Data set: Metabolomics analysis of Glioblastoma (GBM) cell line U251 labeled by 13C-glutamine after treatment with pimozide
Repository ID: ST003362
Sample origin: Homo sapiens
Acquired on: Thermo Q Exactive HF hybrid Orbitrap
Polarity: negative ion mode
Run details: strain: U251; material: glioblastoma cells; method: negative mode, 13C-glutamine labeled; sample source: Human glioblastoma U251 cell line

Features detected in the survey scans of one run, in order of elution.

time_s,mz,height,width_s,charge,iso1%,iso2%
393,142.051,1.3e5,1,-,-,-
393,228.010,4.3e5,1,-,-,-
393,133.052,3.1e5,14,-,-,-
393,170.848,2.4e5,1,-,-,-
393,168.990,2.2e5,1,-,-,-
393,238.978,2.1e5,2,-,-,-
393,195.033,1.8e5,1,-,-,-
393,274.104,1.6e5,1,-,-,-
393,244.995,1.4e5,1,-,-,-
393,204.051,1.3e5,1,-,-,-
393,187.109,1.3e5,1,-,-,-
393,203.799,1.0e6,1,-,-,-
393,175.839,4.5e5,1,-,-,-
393,267.015,2.2e5,1,-,-,-
393,202.802,2.1e5,2,-,-,-
393,227.985,2.1e5,1,-,-,-
393,228.981,2.0e5,1,-,-,-
393,177.836,1.9e5,1,-,-,-
393,178.834,1.9e5,1,-,-,-
393,230.007,1.6e5,1,-,-,-
393,179.841,1.0e6,2,-,-,-
393,181.837,9.7e5,1,-,-,-
393,183.834,2.7e5,1,-,-,-
393,200.056,1.9e5,1,-,-,-
393,182.871,1.9e5,1,-,-,-
393,88.004,1.9e5,9,-,-,-
393,69.009,2.1e5,19,-,-,-
394,104.954,1.8e5,4,-,-,-
394,118.931,1.6e5,4,-,-,-
394,102.957,4.8e5,5,-,-,-
394,234.850,4.2e5,2,-,-,-
394,171.831,2.7e5,3,-,-,-
394,336.879,1.7e5,2,-,-,-
394,60.016,1.2e5,13,-,-,-
394,99.926,2.5e5,15,-,-,-
394,329.856,1.1e5,2,-,-,-
394,334.882,1.6e5,2,-,-,-
394,167.836,3.3e5,3,-,-,-
394,567.915,1.2e5,11,-,-,-
394,64.205,2.0e5,1,-,-,-
395,221.842,7.1e5,2,-,-,-
395,232.853,5.6e5,2,-,-,-
395,327.859,1.2e5,2,-,-,-
395,260.815,5.8e5,3,-,-,-
395,169.834,4.9e5,3,-,-,-
395,319.826,2.1e5,3,-,-,-
395,196.877,1.8e5,2,-,-,-
395,315.833,8.4e5,2,1,14,84
395,354.871,1.5e5,2,-,-,-
395,115.040,1.4e5,18,-,-,-
395,64.205,3.0e5,1,-,-,-
395,299.098,1.9e5,3,-,-,-
395,190.928,1.5e5,17,-,-,-
395,223.839,1.5e5,2,-,-,-
395,352.875,1.4e5,2,-,-,-
395,214.880,1.3e5,4,-,-,-
395,213.879,7.6e5,5,-,-,-
395,215.876,3.3e5,4,-,-,-
395,177.903,2.0e5,8,-,-,-
395,335.796,1.5e5,2,-,-,-
395,369.860,1.4e5,2,-,-,-
395,171.009,1.1e5,6,-,-,-
396,289.069,4.5e5,5,1,14,35
396,233.077,1.3e5,3,-,-,-
397,177.040,2.8e5,5,-,-,-
397,227.985,2.7e5,6,-,-,-
397,168.981,1.7e5,8,-,-,-
397,233.048,1.5e5,17,-,-,-
397,244.995,1.9e5,6,-,-,-
397,287.051,1.1e6,4,1,13,-
397,238.025,3.7e5,3,1,11,33
397,111.020,2.3e5,5,-,-,-
397,338.943,1.3e5,4,1,13,50
397,129.056,1.2e5,18,-,-,-
397,248.054,1.0e6,3,1,12,-
397,217.029,9.2e5,5,-,-,-
397,194.997,7.6e5,6,1,7,-
397,147.030,6.4e5,15,-,-,-
397,167.018,6.0e5,6,1,3,-
397,264.027,5.4e5,3,-,-,-
397,276.054,4.8e5,3,-,-,-
397,193.017,4.3e5,17,-,-,-
397,189.039,4.1e5,7,1,4,-
397,383.122,3.7e5,2,1,26,-
397,187.043,3.0e5,18,-,-,-
397,179.056,2.8e5,5,-,-,-
397,399.096,2.8e5,2,1,21,-
397,253.998,2.7e5,3,-,-,-
397,267.016,2.0e5,4,1,12,-
397,207.049,1.6e5,7,-,-,-
397,262.069,1.2e5,3,-,-,-
397,168.991,1.1e5,5,-,-,-
397,195.012,1.5e5,5,-,-,-
397,163.040,1.3e5,3,-,-,-
397,360.130,1.2e5,2,-,-,-
397,232.934,1.2e5,5,-,-,-
397,226.072,1.1e5,3,-,-,-
398,275.053,2.5e5,14,-,-,-
398,302.966,4.8e5,9,-,-,-
398,209.045,2.6e5,15,-,-,-
